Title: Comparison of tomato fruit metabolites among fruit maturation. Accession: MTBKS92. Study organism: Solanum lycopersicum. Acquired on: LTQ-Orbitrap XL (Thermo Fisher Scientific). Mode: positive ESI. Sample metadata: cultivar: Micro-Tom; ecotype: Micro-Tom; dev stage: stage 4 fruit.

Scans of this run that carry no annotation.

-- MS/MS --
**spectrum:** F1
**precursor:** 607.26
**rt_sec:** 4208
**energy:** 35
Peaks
    606.90 999

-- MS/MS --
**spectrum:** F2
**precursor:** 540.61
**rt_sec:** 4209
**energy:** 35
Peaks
    522.80 45
    534.60 999

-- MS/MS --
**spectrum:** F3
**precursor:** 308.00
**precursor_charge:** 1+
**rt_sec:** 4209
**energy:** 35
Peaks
    108.86 206
    114.84 316
    243.78 999
    265.75 357
    266.74 863
    272.00 658
    287.76 293
    290.07 348

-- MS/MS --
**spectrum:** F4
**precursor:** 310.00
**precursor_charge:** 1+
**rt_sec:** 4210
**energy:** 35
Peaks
    267.29 410
    268.26 177
    281.94 123
    283.16 139
    289.70 138
    291.85 999
    293.00 272
    300.89 896

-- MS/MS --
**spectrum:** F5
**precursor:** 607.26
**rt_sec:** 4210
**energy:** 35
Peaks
    606.85 999

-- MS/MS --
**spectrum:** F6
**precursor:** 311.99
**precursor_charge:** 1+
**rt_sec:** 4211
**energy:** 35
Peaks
    255.98 999

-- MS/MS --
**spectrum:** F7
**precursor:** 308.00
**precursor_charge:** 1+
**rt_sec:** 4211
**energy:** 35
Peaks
    280.73 999

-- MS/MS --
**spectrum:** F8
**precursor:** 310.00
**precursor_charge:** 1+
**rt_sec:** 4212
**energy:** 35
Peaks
    144.02 273
    267.79 708
    291.80 938
    300.70 999

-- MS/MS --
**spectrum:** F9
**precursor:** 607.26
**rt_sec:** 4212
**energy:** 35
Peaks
    606.90 999

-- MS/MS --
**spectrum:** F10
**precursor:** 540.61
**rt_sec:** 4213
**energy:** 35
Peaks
    522.81 43
    534.62 999
    535.46 58
    540.98 31

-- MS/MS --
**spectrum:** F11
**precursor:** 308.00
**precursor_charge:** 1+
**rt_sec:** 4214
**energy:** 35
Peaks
    226.83 163
    244.72 109
    261.19 160
    265.85 243
    280.15 676
    287.93 484
    289.95 999

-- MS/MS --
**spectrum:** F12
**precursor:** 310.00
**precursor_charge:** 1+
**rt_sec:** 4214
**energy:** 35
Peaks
    251.76 37
    263.88 192
    268.72 431
    281.80 185
    291.72 999
    292.96 179

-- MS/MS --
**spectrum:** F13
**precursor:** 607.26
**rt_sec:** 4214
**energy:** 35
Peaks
    606.91 999

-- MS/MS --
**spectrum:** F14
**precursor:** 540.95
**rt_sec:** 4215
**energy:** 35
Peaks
    534.68 999
    535.95 33
    540.86 48

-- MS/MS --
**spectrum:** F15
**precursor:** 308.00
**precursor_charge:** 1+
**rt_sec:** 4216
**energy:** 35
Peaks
    271.94 913
    280.08 351
    290.09 999
    290.93 690

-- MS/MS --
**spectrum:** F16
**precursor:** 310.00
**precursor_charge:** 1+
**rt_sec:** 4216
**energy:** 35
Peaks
    248.92 264
    251.99 342
    283.96 159
    286.94 219
    290.92 365
    291.79 999
    292.82 829

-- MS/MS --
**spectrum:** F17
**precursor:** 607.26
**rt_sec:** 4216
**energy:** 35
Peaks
    606.84 999

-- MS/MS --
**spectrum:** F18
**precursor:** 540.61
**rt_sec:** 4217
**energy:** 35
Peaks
    522.69 53
    534.60 999

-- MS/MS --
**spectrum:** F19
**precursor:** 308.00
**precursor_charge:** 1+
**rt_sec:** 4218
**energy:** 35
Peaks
    178.79 273
    248.93 371
    289.68 999
    298.80 412

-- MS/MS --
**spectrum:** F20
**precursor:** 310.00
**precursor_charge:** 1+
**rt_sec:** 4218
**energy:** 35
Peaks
    126.13 734
    168.84 571
    281.83 999
    300.14 534
    300.79 608

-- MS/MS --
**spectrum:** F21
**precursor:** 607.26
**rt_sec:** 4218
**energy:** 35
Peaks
    606.89 999

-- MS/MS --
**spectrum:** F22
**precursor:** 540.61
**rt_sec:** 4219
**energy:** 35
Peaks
    522.74 55
    534.59 999
    535.41 59

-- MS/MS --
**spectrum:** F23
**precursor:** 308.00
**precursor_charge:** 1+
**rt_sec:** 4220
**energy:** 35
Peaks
    272.94 253
    279.81 999

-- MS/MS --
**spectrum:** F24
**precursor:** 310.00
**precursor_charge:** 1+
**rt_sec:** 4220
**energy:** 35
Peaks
    139.93 121
    233.83 419
    245.74 323
    251.76 999
    268.76 347
    274.75 241
    282.13 541
    292.10 552
    292.82 540
    302.72 120

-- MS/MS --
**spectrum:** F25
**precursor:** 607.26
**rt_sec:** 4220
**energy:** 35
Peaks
    606.91 999

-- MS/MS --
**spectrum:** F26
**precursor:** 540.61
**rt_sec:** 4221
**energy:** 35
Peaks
    522.80 47
    534.59 999

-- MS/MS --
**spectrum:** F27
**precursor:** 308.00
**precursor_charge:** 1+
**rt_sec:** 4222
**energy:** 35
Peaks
    230.80 55
    265.85 94
    279.79 999
    290.95 219

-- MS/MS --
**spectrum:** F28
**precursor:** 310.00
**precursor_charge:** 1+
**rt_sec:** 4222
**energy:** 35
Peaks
    265.93 244
    268.31 570
    282.85 673
    289.19 999
    291.75 710
    292.73 450
    297.99 451
    308.09 192

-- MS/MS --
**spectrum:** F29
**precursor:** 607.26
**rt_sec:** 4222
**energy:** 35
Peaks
    606.90 999

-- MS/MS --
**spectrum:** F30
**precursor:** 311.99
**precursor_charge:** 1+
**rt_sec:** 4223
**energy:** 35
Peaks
    194.81 207
    253.72 108
    265.87 282
    270.81 91
    276.95 112
    283.71 713
    289.00 486
    292.85 215
    293.68 999
    294.88 536
    296.19 421

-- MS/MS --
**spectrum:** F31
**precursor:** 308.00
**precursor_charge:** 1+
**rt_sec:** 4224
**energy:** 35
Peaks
    272.73 107
    287.10 258
    289.91 999

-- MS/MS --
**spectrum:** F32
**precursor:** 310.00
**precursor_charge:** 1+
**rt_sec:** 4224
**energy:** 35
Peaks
    267.92 762
    268.75 481
    282.82 133
    292.10 999
    292.97 775
    300.72 630

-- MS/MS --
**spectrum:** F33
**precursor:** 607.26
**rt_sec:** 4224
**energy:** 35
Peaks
    606.88 999

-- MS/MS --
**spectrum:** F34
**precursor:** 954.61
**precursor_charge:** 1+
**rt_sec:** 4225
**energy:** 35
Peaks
    334.78 35
    595.03 86
    613.04 999
    756.87 143
    772.53 37
    773.71 70
    774.70 118

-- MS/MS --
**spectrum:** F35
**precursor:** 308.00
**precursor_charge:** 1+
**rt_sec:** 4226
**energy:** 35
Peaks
    272.31 999
    272.99 806
    288.69 167
    289.71 672
    291.03 974

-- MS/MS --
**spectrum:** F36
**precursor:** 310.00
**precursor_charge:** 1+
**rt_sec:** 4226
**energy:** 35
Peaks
    289.69 104
    291.04 241
    291.83 999
    300.21 494
    300.90 134

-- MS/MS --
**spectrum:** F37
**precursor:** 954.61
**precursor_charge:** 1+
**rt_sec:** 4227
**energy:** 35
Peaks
    595.02 86
    613.04 999
    756.94 103
    773.10 38
    774.36 119

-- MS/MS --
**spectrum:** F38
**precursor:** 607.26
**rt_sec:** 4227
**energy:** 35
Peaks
    606.87 999

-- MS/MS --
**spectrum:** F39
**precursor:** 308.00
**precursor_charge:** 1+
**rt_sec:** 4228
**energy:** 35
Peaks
    248.77 61
    271.94 143
    272.77 92
    280.96 100
    289.30 364
    289.95 355
    291.06 999

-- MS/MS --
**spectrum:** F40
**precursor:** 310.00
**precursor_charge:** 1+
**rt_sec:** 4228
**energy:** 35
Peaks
    263.75 196
    291.78 999

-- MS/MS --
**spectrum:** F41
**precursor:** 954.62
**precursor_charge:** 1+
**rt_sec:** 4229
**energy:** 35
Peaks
    334.89 35
    595.01 87
    613.01 999
    756.88 130
    773.22 45
    774.20 80
    774.89 86

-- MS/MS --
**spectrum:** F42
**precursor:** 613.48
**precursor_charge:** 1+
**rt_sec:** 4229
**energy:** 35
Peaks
    334.88 107
    414.80 325
    503.01 127
    538.91 90
    595.02 999
    596.06 374
    596.83 131

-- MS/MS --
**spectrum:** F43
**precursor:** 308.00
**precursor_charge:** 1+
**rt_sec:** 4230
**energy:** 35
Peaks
    136.07 999
    179.82 259
    279.75 472

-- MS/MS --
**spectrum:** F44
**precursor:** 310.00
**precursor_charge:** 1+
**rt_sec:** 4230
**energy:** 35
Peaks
    151.85 145
    191.87 158
    248.00 300
    263.88 108
    268.97 257
    273.87 203
    281.85 331
    291.89 999
    292.93 343
    297.14 318

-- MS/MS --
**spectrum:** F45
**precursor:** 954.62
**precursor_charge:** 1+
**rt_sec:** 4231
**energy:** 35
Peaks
    334.85 36
    594.98 78
    613.02 999
    756.85 106
    773.72 45
    774.68 96

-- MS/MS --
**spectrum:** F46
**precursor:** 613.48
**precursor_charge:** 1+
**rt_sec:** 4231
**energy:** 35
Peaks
    334.92 102
    414.97 205
    503.00 101
    529.07 101
    595.03 999
    596.12 486
    597.02 109

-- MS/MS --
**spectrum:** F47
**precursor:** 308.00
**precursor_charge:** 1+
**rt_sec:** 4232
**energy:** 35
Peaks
    167.80 1
    273.02 1
    289.76 1
    290.92 1
    307.61 999

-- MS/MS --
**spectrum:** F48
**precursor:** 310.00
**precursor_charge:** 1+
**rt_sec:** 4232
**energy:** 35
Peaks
    139.92 203
    281.78 251
    292.03 999

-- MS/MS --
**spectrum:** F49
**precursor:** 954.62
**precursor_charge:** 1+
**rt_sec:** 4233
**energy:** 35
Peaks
    334.88 34
    595.04 101
    612.97 999
    756.89 103
    773.84 69
    774.80 84

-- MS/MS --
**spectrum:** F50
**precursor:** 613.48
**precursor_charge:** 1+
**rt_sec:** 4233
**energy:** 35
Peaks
    332.83 86
    334.79 88
    336.96 90
    414.92 110
    489.11 107
    539.06 97
    595.08 999
    596.09 304

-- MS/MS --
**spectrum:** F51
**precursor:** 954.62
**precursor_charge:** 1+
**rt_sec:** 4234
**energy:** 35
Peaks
    334.89 41
    595.11 99
    613.01 999
    756.99 136
    774.30 168
